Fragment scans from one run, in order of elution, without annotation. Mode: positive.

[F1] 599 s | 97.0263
|MZ|Abundance|
|---|---|
|78.993|1495|
|87.003|9999|
|88.022|5309|
|90.944|4744|
|95.010|5105|

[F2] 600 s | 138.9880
|MZ|Abundance|
|---|---|
|84.959|6791|
|85.961|729|
|102.969|9145|
|103.005|717|
|119.961|616|
|120.979|9999|
|122.025|480|
|138.989|7514|

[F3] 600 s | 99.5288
|MZ|Abundance|
|---|---|
|79.019|2275|
|87.003|2235|
|88.023|9999|
|91.947|673|
|96.009|1929|
|97.028|7919|
|98.007|1908|

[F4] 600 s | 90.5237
|MZ|Abundance|
|---|---|
|79.017|4089|
|88.024|9999|

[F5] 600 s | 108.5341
|MZ|Abundance|
|---|---|
|87.003|7294|
|88.023|2890|
|90.949|6367|
|95.010|2413|
|96.009|9999|
|96.028|1990|
|98.010|4455|
|99.078|716|
|99.105|955|
|105.014|3183|

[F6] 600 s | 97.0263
|MZ|Abundance|
|---|---|
|78.993|4193|
|86.009|6629|
|87.002|9999|
|97.027|3800|

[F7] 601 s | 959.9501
|MZ|Abundance|
|---|---|
|378.988|4702|
|572.334|3444|
|581.463|5231|
|598.338|4570|
|669.936|9999|
|866.611|3376|
|870.497|5762|
|892.195|7086|
|909.029|5630|
|914.576|3376|

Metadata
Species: Homo sapiens
Mass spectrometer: maXis
Study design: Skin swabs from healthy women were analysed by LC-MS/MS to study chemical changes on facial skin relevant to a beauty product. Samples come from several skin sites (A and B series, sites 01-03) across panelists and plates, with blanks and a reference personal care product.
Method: C18 reverse phase, ESI positive, maXis
Clinical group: healthy
Extract: ethanol-water 1:1
Material: facial skin swab
Title: Shiseido skin samples
